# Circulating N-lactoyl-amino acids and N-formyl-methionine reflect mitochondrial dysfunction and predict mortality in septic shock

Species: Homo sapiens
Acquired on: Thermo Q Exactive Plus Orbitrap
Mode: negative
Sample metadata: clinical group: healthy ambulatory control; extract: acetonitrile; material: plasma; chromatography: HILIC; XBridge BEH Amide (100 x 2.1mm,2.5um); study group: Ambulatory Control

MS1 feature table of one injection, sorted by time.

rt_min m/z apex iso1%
1.97 99.007 9.0e4 -
1.97 155.033 5.6e4 -
1.97 221.067 4.4e4 -
1.97 121.041 4.3e4 -
1.97 196.994 4.2e4 -
1.97 197.093 3.6e4 -
1.97 229.108 3.3e4 -
1.97 98.967 3.2e4 -
1.97 464.315 3.1e4 -
1.97 96.978 3.1e4 -
1.97 171.066 3.1e4 -
1.97 172.040 3.0e4 -
1.97 165.019 3.0e4 -
1.97 117.929 2.8e4 -
1.97 311.140 2.5e4 -
1.99 91.030 2.4e5 -
1.99 145.087 1.4e5 -
1.99 179.035 1.4e5 -
1.99 103.004 1.4e5 -
1.99 197.043 1.3e5 -
1.99 200.129 1.3e5 -
1.99 610.373 9.8e4 36
1.99 530.302 8.8e4 36
1.99 227.129 8.4e4 -
1.99 582.341 8.0e4 -
1.99 96.970 7.8e4 -
1.99 182.032 5.1e4 -
1.99 634.373 4.4e4 -
1.99 136.991 4.2e4 -
1.99 271.094 3.9e4 -
1.99 163.051 3.7e4 -
1.99 147.045 3.2e4 -
1.99 217.145 3.2e4 -
1.99 176.984 3.1e4 -
1.99 257.103 2.9e4 -
1.99 257.140 2.9e4 -
1.99 187.061 2.9e4 -
1.99 144.067 2.8e4 -
1.99 154.947 2.7e4 -
1.99 143.035 2.7e4 -
1.99 139.051 2.6e4 -
1.99 636.388 2.5e4 -
1.99 175.098 2.5e4 -
1.99 638.404 2.4e4 -
2.01 165.056 7.1e5 10
2.01 391.286 7.0e5 -
2.01 151.040 2.2e5 -
2.01 106.041 1.0e5 -
2.01 604.328 3.9e4 -
2.01 124.052 3.3e4 -
2.01 156.998 2.9e4 -
2.01 132.057 2.8e4 -
2.01 405.228 2.6e4 -
2.01 134.036 2.5e4 -
2.01 204.124 2.4e4 -
2.03 451.307 1.7e5 30
2.03 434.291 5.6e4 -
2.03 145.041 5.0e4 -
2.03 410.987 4.5e4 -
2.05 85.005 5.7e5 -
2.05 331.655 8.8e4 -
2.05 329.657 7.3e4 -
2.05 301.683 7.1e4 -
2.07 375.605 2.7e5 -
2.07 392.289 1.8e5 -
2.07 224.763 6.2e4 -
2.07 241.767 5.3e4 -
2.07 248.768 4.5e4 -
2.07 122.025 3.9e4 -
2.07 344.017 3.7e4 -
2.07 150.002 2.7e4 -
2.09 373.607 1.9e5 -
2.09 78.916 1.6e5 -
2.09 179.844 1.5e5 -
2.09 196.801 1.0e5 -
2.09 255.965 1.0e5 -
2.09 470.991 8.8e4 -
2.09 80.920 8.3e4 -
2.09 356.875 4.2e4 -
2.09 176.905 3.8e4 -
2.09 74.033 3.2e4 -
2.09 284.733 3.1e4 -
2.09 694.131 2.4e4 -
2.11 885.550 1.6e5 43
2.11 200.797 1.3e5 -
2.11 80.892 1.1e5 -
2.11 78.895 9.2e4 -
2.11 169.850 8.6e4 -
2.11 176.850 8.0e4 -
2.11 226.956 4.6e4 -
2.11 468.993 4.5e4 -
2.11 358.873 4.1e4 -
2.11 318.985 3.7e4 -
2.13 218.896 4.7e5 -
2.13 71.014 3.7e5 -
2.13 198.799 2.2e5 -
2.13 602.264 2.1e5 -
2.13 127.076 1.2e5 -
2.13 622.252 1.1e5 32
2.13 222.765 9.0e4 -
2.13 272.824 7.8e4 -
2.13 253.967 7.7e4 -
2.13 203.903 7.7e4 -
2.13 857.518 5.9e4 -
2.13 572.236 5.6e4 -
2.13 472.989 5.5e4 -
2.13 199.993 5.3e4 -
2.13 343.995 5.0e4 -
2.13 320.983 3.4e4 -
2.13 207.051 3.3e4 -
2.13 864.572 3.2e4 -
2.13 302.680 2.9e4 -
2.13 373.102 2.9e4 -
2.13 246.770 2.5e4 -
2.15 175.872 4.9e5 -
2.15 179.868 4.7e5 -
2.15 220.894 2.5e5 -
2.15 276.820 2.3e5 -
2.15 296.687 2.3e5 -
2.15 115.004 2.3e5 -
2.15 274.822 2.2e5 -
2.15 216.898 2.2e5 -
2.15 337.004 1.9e5 13
2.15 298.686 1.7e5 -
2.15 205.901 1.1e5 -
2.15 278.818 9.7e4 -
2.15 167.851 7.1e4 -
2.15 373.773 7.0e4 -
2.15 375.771 6.2e4 -
2.15 548.218 5.8e4 -
2.15 228.954 5.1e4 -
2.15 233.932 5.1e4 -
2.15 257.796 5.0e4 -
2.15 371.775 4.7e4 -
2.15 165.933 3.9e4 -
2.15 402.286 3.7e4 -
2.15 113.061 3.7e4 -
2.15 386.028 3.0e4 -
2.15 390.068 2.9e4 -
2.17 598.252 6.8e5 24
2.17 476.084 3.3e5 23
2.17 471.211 2.1e5 24
2.17 604.281 2.0e5 28
2.17 294.689 1.7e5 -
2.17 600.268 1.6e5 31
2.17 181.928 1.2e5 -
2.17 179.930 1.2e5 -
2.17 861.550 1.1e5 58
2.17 300.683 9.0e4 -
2.17 266.918 7.9e4 -
2.17 415.054 7.1e4 -
2.17 264.921 7.1e4 -
2.17 371.609 6.0e4 -
2.17 656.176 5.9e4 -
2.17 207.899 5.8e4 -
2.17 259.794 5.3e4 -
2.17 378.729 4.8e4 -
2.17 654.178 4.6e4 -
2.17 676.160 4.4e4 -
2.17 174.907 4.4e4 -
2.17 562.234 4.3e4 -
2.17 201.991 4.1e4 -
2.17 444.052 4.1e4 -
2.17 626.265 4.0e4 -
2.17 560.236 3.8e4 -
2.17 442.054 3.3e4 -
2.17 152.043 3.1e4 -
2.17 380.726 2.8e4 -
2.17 375.100 2.7e4 -
2.17 569.252 2.7e4 -
2.17 286.731 2.6e4 -
2.17 590.265 2.5e4 -
2.17 580.204 2.5e4 -
2.17 231.934 2.5e4 -
2.19 474.086 1.8e5 20
2.19 602.284 1.8e5 42
2.19 626.346 1.3e5 -
2.19 529.180 1.1e5 30
2.19 80.941 9.7e4 -
2.19 678.157 9.7e4 25
2.19 78.942 8.2e4 -
2.19 417.052 7.8e4 -
2.19 93.035 7.1e4 -
2.19 603.266 6.9e4 -
2.19 194.049 6.6e4 -
2.19 140.986 6.1e4 -
2.19 80.913 5.8e4 -
2.19 859.533 4.6e4 -
2.19 230.977 4.4e4 -
2.19 80.909 4.4e4 -
2.19 80.922 4.1e4 -
2.19 250.766 4.0e4 -
2.19 504.116 3.9e4 -
2.19 78.911 3.9e4 -
2.19 99.045 3.7e4 -
2.19 658.174 3.7e4 -
2.19 477.149 3.3e4 -
2.19 502.117 3.2e4 -
2.19 376.731 3.1e4 -
2.19 558.202 3.0e4 -
